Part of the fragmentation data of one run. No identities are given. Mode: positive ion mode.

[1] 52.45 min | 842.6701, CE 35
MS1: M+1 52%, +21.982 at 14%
1) 662.582 [14]
2) 680.546 [100]
3) 824.503 [11]

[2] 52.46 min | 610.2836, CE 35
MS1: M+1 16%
1) 195.179 [15]
2) 236.218 [6]
3) 365.255 [12]
4) 366.261 [5]
5) 368.321 [9]
6) 397.249 [93]
7) 398.236 [33]
8) 436.092 [15]
9) 437.247 [5]
10) 448.254 [100]
11) 449.281 [33]
12) 549.354 [4]
13) 577.282 [18]
14) 578.310 [10]

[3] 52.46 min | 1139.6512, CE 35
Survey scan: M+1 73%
1) 1010.478 [5]
2) 1080.985 [8]
3) 1081.606 [100]
4) 1121.593 [41]

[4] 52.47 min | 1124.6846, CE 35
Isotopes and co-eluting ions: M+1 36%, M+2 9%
1) 994.529 [5]
2) 995.625 [7]
3) 1038.628 [4]
4) 1065.665 [69]
5) 1066.654 [100]
6) 1105.661 [14]
7) 1106.618 [25]

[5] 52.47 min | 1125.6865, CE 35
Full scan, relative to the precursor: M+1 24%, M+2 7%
1) 995.624 [4]
2) 996.585 [6]
3) 1066.604 [48]
4) 1067.634 [100]
5) 1106.615 [11]
6) 1107.673 [25]

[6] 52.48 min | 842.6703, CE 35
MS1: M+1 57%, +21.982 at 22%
1) 662.538 [17]
2) 679.893 [8]
3) 680.546 [100]
4) 783.632 [7]

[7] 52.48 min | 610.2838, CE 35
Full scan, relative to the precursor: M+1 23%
1) 195.130 [16]
2) 236.215 [7]
3) 365.230 [11]
4) 366.293 [4]
5) 368.211 [10]
6) 397.240 [97]
7) 398.246 [24]
8) 436.087 [16]
9) 448.213 [100]
10) 449.239 [27]
11) 549.297 [7]
12) 577.237 [23]
13) 578.305 [10]
14) 592.190 [5]

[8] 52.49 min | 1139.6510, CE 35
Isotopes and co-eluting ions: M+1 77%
1) 1010.588 [5]
2) 1081.017 [11]
3) 1081.664 [100]
4) 1121.562 [41]

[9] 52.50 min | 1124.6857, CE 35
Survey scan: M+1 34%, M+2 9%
1) 994.689 [4]
2) 995.689 [7]
3) 1065.616 [46]
4) 1066.621 [100]
5) 1105.678 [7]
6) 1106.637 [24]

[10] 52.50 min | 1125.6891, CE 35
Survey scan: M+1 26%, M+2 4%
1) 995.599 [6]
2) 996.658 [4]
3) 1066.627 [100]
4) 1067.651 [73]
5) 1106.625 [23]
6) 1107.641 [19]

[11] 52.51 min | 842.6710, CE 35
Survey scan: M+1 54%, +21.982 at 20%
1) 662.587 [13]
2) 680.428 [100]

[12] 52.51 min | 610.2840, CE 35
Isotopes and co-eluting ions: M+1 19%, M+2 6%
1) 195.163 [14]
2) 236.169 [7]
3) 365.244 [11]
4) 368.252 [11]
5) 397.264 [99]
6) 398.368 [22]
7) 436.201 [15]
8) 448.209 [100]
9) 449.249 [23]
10) 549.368 [11]
11) 577.298 [25]
12) 578.266 [8]

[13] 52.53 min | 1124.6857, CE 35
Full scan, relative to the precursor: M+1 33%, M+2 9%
1) 994.595 [8]
2) 995.677 [7]
3) 1065.604 [100]
4) 1066.596 [100]
5) 1095.640 [4]
6) 1096.727 [4]
7) 1105.727 [21]
8) 1106.649 [26]

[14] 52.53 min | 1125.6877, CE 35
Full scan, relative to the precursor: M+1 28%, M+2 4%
1) 995.656 [8]
2) 996.626 [5]
3) 1066.633 [100]
4) 1067.632 [76]
5) 1106.642 [24]
6) 1107.666 [20]

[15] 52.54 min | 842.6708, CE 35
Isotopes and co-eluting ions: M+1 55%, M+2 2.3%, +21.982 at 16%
1) 662.738 [5]
2) 680.455 [100]
3) 711.539 [4]
4) 810.588 [4]
5) 824.416 [7]

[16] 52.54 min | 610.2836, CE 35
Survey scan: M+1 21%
1) 195.113 [14]
2) 236.234 [8]
3) 365.229 [11]
4) 368.270 [9]
5) 397.246 [93]
6) 398.268 [23]
7) 436.092 [13]
8) 448.226 [100]
9) 449.320 [25]
10) 549.300 [21]
11) 577.279 [22]
12) 578.376 [8]

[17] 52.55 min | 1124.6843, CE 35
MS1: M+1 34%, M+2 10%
1) 994.605 [5]
2) 995.621 [6]
3) 1065.709 [68]
4) 1066.644 [100]
5) 1096.756 [4]
6) 1105.639 [15]
7) 1106.643 [27]

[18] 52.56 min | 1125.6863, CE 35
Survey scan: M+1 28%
1) 995.637 [9]
2) 996.740 [5]
3) 1065.980 [14]
4) 1066.656 [100]
5) 1067.639 [82]
6) 1106.667 [22]
7) 1107.659 [23]

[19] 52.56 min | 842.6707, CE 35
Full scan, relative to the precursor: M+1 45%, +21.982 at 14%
1) 662.650 [10]
2) 680.411 [100]
3) 824.592 [6]

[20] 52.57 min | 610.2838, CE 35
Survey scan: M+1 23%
1) 195.151 [14]
2) 236.267 [6]
3) 365.184 [12]
4) 366.187 [5]
5) 368.242 [10]
6) 397.291 [99]
7) 398.259 [25]
8) 436.106 [16]
9) 448.235 [100]
10) 449.239 [28]
11) 548.354 [5]
12) 549.287 [30]
13) 550.393 [5]
14) 577.301 [21]
15) 578.354 [8]

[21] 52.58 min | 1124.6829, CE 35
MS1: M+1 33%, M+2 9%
1) 994.541 [8]
2) 995.737 [6]
3) 1065.671 [100]
4) 1066.656 [96]
5) 1105.777 [26]
6) 1106.677 [23]

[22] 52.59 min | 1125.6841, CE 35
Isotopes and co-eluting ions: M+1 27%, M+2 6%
1) 995.548 [6]
2) 996.658 [6]
3) 1066.623 [100]
4) 1067.622 [88]
5) 1106.631 [22]
6) 1107.626 [23]

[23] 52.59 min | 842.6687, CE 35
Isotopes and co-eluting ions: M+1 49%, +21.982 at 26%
1) 662.643 [11]
2) 680.484 [100]
3) 711.784 [5]
4) 823.817 [5]
5) 824.754 [7]

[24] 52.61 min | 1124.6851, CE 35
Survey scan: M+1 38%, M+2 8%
1) 994.643 [6]
2) 995.630 [6]
3) 1065.638 [71]
4) 1066.608 [100]
5) 1105.668 [15]
6) 1106.642 [26]

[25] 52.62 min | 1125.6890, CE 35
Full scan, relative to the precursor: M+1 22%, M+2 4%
1) 995.556 [6]
2) 996.557 [7]
3) 1039.665 [4]
4) 1065.983 [16]
5) 1066.666 [92]
6) 1067.678 [100]
7) 1106.608 [24]
8) 1107.694 [27]

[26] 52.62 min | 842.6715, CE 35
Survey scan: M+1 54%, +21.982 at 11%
1) 662.585 [11]
2) 680.441 [100]
3) 824.657 [6]

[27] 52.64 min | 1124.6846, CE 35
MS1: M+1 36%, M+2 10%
1) 994.577 [4]
2) 995.618 [8]
3) 1038.771 [5]
4) 1065.654 [60]
5) 1066.645 [100]
6) 1105.656 [12]
7) 1106.656 [27]

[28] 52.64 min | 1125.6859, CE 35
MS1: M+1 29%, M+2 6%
1) 995.592 [5]
2) 996.632 [6]
3) 1066.573 [62]
4) 1067.627 [100]
5) 1106.698 [13]
6) 1107.694 [26]

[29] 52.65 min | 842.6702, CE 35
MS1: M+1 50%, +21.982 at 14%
1) 662.658 [11]
2) 680.521 [100]
3) 824.525 [10]

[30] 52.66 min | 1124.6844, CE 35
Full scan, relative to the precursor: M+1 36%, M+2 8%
1) 994.550 [6]
2) 995.578 [7]
3) 1065.709 [86]
4) 1066.651 [100]
5) 1105.637 [20]
6) 1106.635 [26]

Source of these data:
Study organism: Brassica oleracea var. capitata
Acquired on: LTQ-FT (Thermo Fisher Scientific)
Sample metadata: cultivar: T-767; organism: Brassica oleracea var. capitata; tissue: leaf
Title: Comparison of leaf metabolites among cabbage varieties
